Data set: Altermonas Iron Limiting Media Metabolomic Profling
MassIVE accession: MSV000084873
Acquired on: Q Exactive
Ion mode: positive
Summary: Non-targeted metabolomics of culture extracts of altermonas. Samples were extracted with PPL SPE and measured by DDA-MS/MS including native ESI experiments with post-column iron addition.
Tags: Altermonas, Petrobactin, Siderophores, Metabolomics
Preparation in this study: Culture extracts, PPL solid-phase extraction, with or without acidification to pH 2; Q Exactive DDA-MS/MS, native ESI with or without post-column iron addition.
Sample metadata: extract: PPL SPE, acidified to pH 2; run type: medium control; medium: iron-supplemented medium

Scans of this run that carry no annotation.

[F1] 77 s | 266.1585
(121.084 100)
(120.081 84)
(266.159 12)
(220.153 5)
(118.087 3)
(249.076 2)
(104.058 2)

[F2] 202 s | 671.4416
(342.239 100)
(183.149 99)
(211.144 64)
(86.097 31)
(245.186 21)
(311.160 13)
(229.155 6)
(86.061 4)
(155.081 4)
(171.076 4)
(127.087 3)
(199.180 3)
(120.081 3)
(185.166 2)
(169.133 2)
(343.242 2)
(116.071 2)
(213.160 2)
(328.187 2)
(199.108 2)

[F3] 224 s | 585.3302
(120.081 100)
(313.154 31)
(166.086 10)
(313.210 7)
(313.117 5)
(296.186 4)
(295.163 4)
(86.097 3)

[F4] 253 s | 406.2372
(406.235 100)
(293.147 82)
(180.063 32)
(120.079 8)
(307.163 7)
(247.143 6)
(335.158 6)
(360.163 6)
(222.073 5)
(86.095 4)
(314.161 4)
(289.152 3)
(263.139 3)
(194.079 3)
(275.138 3)
(233.165 2)
(275.104 2)
(261.097 2)
(307.128 2)
(213.124 2)
(261.159 2)
(116.069 2)
(292.164 2)

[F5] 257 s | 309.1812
(309.178 100)
(196.094 56)
(150.066 30)
(178.061 19)
(154.084 11)
(139.050 5)
(177.101 3)
(178.106 3)
(220.170 2)
(150.111 2)
(266.176 2)
(149.107 1)
(263.212 1)
(263.175 1)
(111.056 1)
(291.169 1)
(120.081 1)
(86.097 1)

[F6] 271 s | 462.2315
(331.140 100)
(285.135 44)
(200.046 41)
(462.235 18)
(303.145 15)
(218.056 13)
(86.097 6)
(416.228 5)
(345.154 4)
(198.076 4)
(217.072 3)
(120.081 3)
(444.213 3)

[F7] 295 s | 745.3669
(271.165 100)
(430.255 43)
(285.181 25)
(225.160 12)
(144.102 5)
(227.139 5)
(155.118 5)
(299.161 5)
(126.092 4)
(241.155 4)
(86.097 3)
(253.156 3)
(201.124 3)
(239.176 3)
(386.230 3)
(118.087 2)
(181.134 2)

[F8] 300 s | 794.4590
(335.237 100)
(446.290 73)
(428.279 53)
(317.226 39)
(410.269 37)
(353.247 26)
(227.143 20)
(464.301 17)
(253.158 15)
(209.132 14)
(235.148 14)
(199.148 7)
(371.258 6)
(76.040 6)
(328.190 6)
(307.242 5)
(158.081 5)
(225.163 4)
(261.164 4)
(243.138 4)
(223.148 4)
(249.164 3)
(157.101 3)
(211.148 3)
(197.133 3)
(183.117 3)
(293.190 3)
(279.174 3)
(275.179 3)
(291.210 3)
(225.128 3)
(169.101 2)
(241.158 2)
(95.086 2)
(85.065 2)
(185.132 2)

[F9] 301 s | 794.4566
(335.237 100)
(446.290 79)
(428.280 54)
(410.269 39)
(317.226 38)
(353.247 27)
(227.143 19)
(464.301 18)
(253.159 16)
(209.133 13)
(235.148 13)
(199.148 7)
(307.242 6)
(371.258 6)
(328.191 5)
(76.040 5)
(158.081 4)
(243.138 4)
(225.163 4)
(223.148 4)
(197.132 3)
(183.117 3)
(211.148 3)
(293.190 3)
(157.101 3)
(480.268 3)
(261.164 3)
(249.164 3)
(275.179 3)
(302.175 2)
(279.174 2)
(225.128 2)
(85.065 2)
(241.159 2)
(271.168 2)
(293.226 2)

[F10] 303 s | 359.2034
(177.088 100)
(207.099 38)
(195.149 11)
(86.097 7)
(359.200 5)
(283.151 4)
(200.107 3)
(253.140 3)
(196.133 2)

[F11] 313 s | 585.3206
(177.088 100)
(165.089 86)
(195.099 77)
(207.099 75)
(283.151 47)
(163.073 13)
(239.125 10)
(86.097 8)
(301.162 7)
(253.140 7)
(271.151 5)
(136.076 4)
(120.081 4)
(241.140 3)
(226.144 3)
(269.135 2)
(356.163 2)

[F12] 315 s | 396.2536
(152.107 100)
(180.102 68)
(279.170 16)
(251.175 7)
(219.113 7)
(265.118 7)
(237.123 6)
(151.050 4)
(217.155 4)
(350.184 4)
(255.113 3)
(86.097 3)
(193.133 3)
(124.112 2)

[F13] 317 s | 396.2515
(152.107 100)
(180.102 69)
(279.170 17)
(251.176 8)
(217.155 4)
(265.118 4)
(237.124 4)
(219.113 3)
(86.097 3)
(151.050 3)
(350.181 2)
(124.112 2)

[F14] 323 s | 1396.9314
(412.285 100)
(430.295 53)
(337.252 44)
(466.316 27)
(448.306 24)
(319.242 22)
(209.132 10)
(227.143 8)
(158.081 6)
(213.164 5)
(76.040 4)
(227.179 4)
(199.148 3)
(241.195 3)
(225.164 2)
(159.117 2)
(211.148 2)
(241.158 2)

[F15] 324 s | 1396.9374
(412.285 100)
(430.295 52)
(337.252 41)
(466.317 29)
(448.306 25)
(319.242 21)
(209.132 9)
(158.081 6)
(227.143 6)
(213.164 5)
(76.040 4)
(227.179 4)
(199.148 3)
(159.117 2)
(225.164 2)
(241.195 2)
(211.148 2)

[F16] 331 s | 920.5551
(496.273 100)
(335.237 81)
(478.263 75)
(460.252 43)
(353.247 33)
(514.284 31)
(317.226 28)
(126.022 18)
(227.143 17)
(253.159 14)
(307.242 11)
(235.148 10)
(209.133 8)
(371.258 7)
(378.174 6)
(199.148 6)
(208.064 6)
(243.138 5)
(225.164 4)
(245.154 4)
(211.148 3)
(197.133 3)
(157.102 3)
(183.117 3)
(213.164 3)
(223.148 3)
(271.169 3)
(261.164 3)
(185.132 2)
(267.175 2)
(249.164 2)
(225.127 2)
(145.101 2)
(352.157 2)
(275.179 2)
(241.159 2)

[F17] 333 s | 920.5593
(496.273 100)
(335.237 78)
(478.263 75)
(460.252 42)
(353.248 34)
(514.285 30)
(317.226 29)
(126.022 17)
(227.143 15)
(253.159 14)
(235.148 11)
(307.242 9)
(209.133 8)
(243.138 6)
(378.173 6)
(208.064 5)
(225.164 5)
(199.148 5)
(371.259 4)
(279.174 3)
(213.164 3)
(223.147 3)
(145.102 3)
(157.102 3)
(197.133 3)
(245.154 3)
(225.128 3)
(211.148 3)
(291.212 3)
(261.164 2)
(183.118 2)
(159.117 2)
(267.175 2)
(185.133 2)
(86.097 2)
(271.171 2)

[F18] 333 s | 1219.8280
(353.248 100)
(389.269 64)
(371.258 48)
(335.237 44)
(271.169 24)
(317.227 17)
(407.279 13)
(253.159 11)
(245.154 9)
(235.148 9)
(307.242 6)
(243.138 5)
(297.185 4)
(285.185 4)
(209.133 4)
(311.200 4)
(227.144 3)
(211.148 2)
(325.255 2)
(225.163 2)
(157.100 2)

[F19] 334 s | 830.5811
(353.248 100)
(389.269 64)
(371.258 44)
(335.237 36)
(407.280 32)
(271.169 16)
(424.305 14)
(317.226 11)
(307.241 8)
(245.154 8)
(253.159 7)
(243.138 5)
(235.148 5)
(285.185 5)
(227.143 4)
(297.185 3)
(311.200 3)
(209.132 3)
(424.242 2)
(213.163 2)

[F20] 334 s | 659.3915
(207.113 100)
(253.118 81)
(139.050 24)
(253.141 7)
(86.097 3)
(140.034 3)

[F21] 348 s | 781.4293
(148.004 100)
(538.281 90)
(413.267 54)
(484.249 50)
(395.256 49)
(520.271 49)
(502.260 45)
(359.235 8)
(377.246 6)
(337.253 6)
(319.242 2)

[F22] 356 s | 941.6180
(462.268 100)
(480.278 36)
(337.253 35)
(498.289 35)
(516.299 25)
(319.242 14)
(126.022 11)
(227.143 6)
(209.132 6)
(533.325 5)
(208.064 4)
(213.164 3)
(199.149 2)
(227.179 2)

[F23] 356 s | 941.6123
(462.268 100)
(480.278 36)
(498.289 34)
(337.253 33)
(516.299 25)
(319.242 15)
(126.022 10)
(209.133 7)
(227.143 7)
(533.326 5)
(208.064 4)
(213.163 3)
(199.148 3)
(241.195 2)

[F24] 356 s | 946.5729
(538.281 100)
(148.004 57)
(520.271 40)
(413.266 39)
(502.260 34)
(484.249 34)
(395.256 33)
(337.252 7)
(462.267 6)
(359.236 5)
(377.246 3)

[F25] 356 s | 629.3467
(163.073 100)
(177.089 82)
(207.099 60)
(239.125 58)
(283.152 32)
(209.115 9)
(301.161 6)
(315.177 6)
(253.141 5)
(86.097 3)
(285.167 3)

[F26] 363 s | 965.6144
(414.300 100)
(462.267 97)
(337.253 38)
(480.278 26)
(432.311 18)
(319.242 18)
(126.022 16)
(339.268 16)
(321.258 11)
(209.133 10)
(450.321 9)
(498.288 9)
(227.143 8)
(208.064 6)
(215.179 6)
(227.179 5)
(213.164 5)
(211.148 5)
(199.148 4)
(159.117 4)
(229.159 4)
(225.164 4)
(241.195 4)
(135.117 4)
(76.040 4)
(147.117 4)
(161.133 3)
(158.081 3)
(201.164 3)
(107.086 3)
(121.101 3)
(229.194 3)
(95.086 2)
(243.175 2)
(175.148 2)
(185.132 2)

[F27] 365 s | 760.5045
(414.300 100)
(339.268 19)
(432.311 13)
(321.258 13)
(76.040 6)
(215.179 6)
(450.319 5)
(158.081 4)
(237.112 4)
(209.117 4)
(135.117 4)
(161.133 4)
(201.164 4)
(211.148 3)
(229.159 3)
(450.219 3)
(149.132 3)
(311.186 3)
(121.102 3)
(229.195 2)
(203.143 2)
(107.086 2)
(175.148 2)
(227.179 2)
(213.164 2)
(147.117 2)
(245.188 2)
(189.164 2)

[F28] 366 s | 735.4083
(177.088 100)
(207.099 80)
(283.151 40)
(253.141 17)
(329.193 16)
(223.130 7)
(237.110 6)
(301.162 6)
(193.120 5)
(475.228 4)
(377.215 3)
(269.136 3)
(359.203 3)
(445.216 2)

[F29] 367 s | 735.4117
(177.088 100)
(207.099 80)
(283.151 44)
(253.141 17)
(329.193 16)
(223.130 7)
(301.162 7)
(237.110 6)
(193.120 5)
(475.228 4)
(445.217 3)
(359.205 3)
(377.216 3)
(269.136 3)
(425.201 2)

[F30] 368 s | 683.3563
(337.159 100)
(369.186 22)
(683.356 20)

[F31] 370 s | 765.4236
(177.088 100)
(207.099 77)
(283.151 42)
(253.141 11)
(329.193 7)
(301.162 7)
(267.120 5)
(223.130 3)
(269.136 3)
(237.109 3)
(377.216 3)
(193.120 2)
(475.229 2)
(359.204 2)

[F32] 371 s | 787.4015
(787.404 100)
(177.089 42)
(337.160 42)
(207.099 26)
(367.171 11)
(757.397 9)
(381.187 7)
(86.061 4)
(383.202 4)
(283.153 4)
(305.135 3)
(413.213 3)
(171.078 3)
(675.626 2)
(221.116 2)
(86.097 2)
(261.109 2)
(120.081 2)
(149.944 2)
(259.138 2)

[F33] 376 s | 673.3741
(177.088 100)
(207.099 79)
(283.151 47)
(253.141 5)
(301.162 4)
(329.193 3)
(359.204 2)

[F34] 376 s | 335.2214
(335.219 100)
(176.144 36)
(190.159 6)
(317.174 4)
(176.083 1)
(98.061 1)
(105.070 1)
(220.108 1)
(201.164 1)

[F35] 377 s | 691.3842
(177.089 100)
(207.099 92)
(283.152 63)
(301.162 12)
(163.073 10)
(253.141 8)
(239.126 6)
(269.136 5)
(237.109 2)
(315.178 2)

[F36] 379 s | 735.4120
(177.088 100)
(207.099 85)
(283.151 60)
(301.162 8)
(253.141 6)
(359.203 6)
(377.214 6)
(329.193 4)
(269.136 3)

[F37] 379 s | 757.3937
(757.393 100)
(177.088 25)
(337.159 18)
(207.099 11)
(695.356 8)
(369.186 8)
(367.170 7)
(413.212 7)
(221.115 6)
(727.383 6)
(381.186 4)
(305.133 4)
(310.149 4)
(399.196 3)
(697.369 3)
(443.225 2)
(663.332 2)
(307.150 2)
(261.107 2)
(725.372 2)
(590.278 2)
(283.150 2)
(383.203 1)
(652.313 1)
(253.142 1)
(278.125 1)
(251.126 1)
(349.160 1)
(351.176 1)
(293.134 1)
(665.348 1)
(340.160 1)
(319.149 1)
(622.302 1)
(223.130 1)
(592.295 1)

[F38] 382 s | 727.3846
(727.382 100)
(177.088 25)
(337.160 20)
(207.099 11)
(413.212 9)
(369.186 9)
(695.353 5)
(381.187 4)
(335.220 3)
(310.150 3)
(86.061 2)
(221.116 2)
(622.297 2)
(335.182 2)
(171.076 1)
(663.320 1)
(261.107 1)
(590.282 1)
(86.097 1)
(271.297 1)
(83.924 1)

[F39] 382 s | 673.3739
(177.088 100)
(207.099 80)
(283.151 45)
(301.161 5)
(171.076 4)
(253.142 4)
(86.061 2)

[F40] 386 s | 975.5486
(177.088 100)
(207.099 97)
(283.151 66)
(163.073 22)
(253.141 16)
(239.125 16)
(597.321 11)
(301.161 11)
(237.110 10)
(315.178 6)
(359.203 5)
(313.162 5)
(377.214 5)
(269.136 4)
(553.293 4)
(209.115 4)
(521.271 3)
(329.193 3)
(223.130 3)
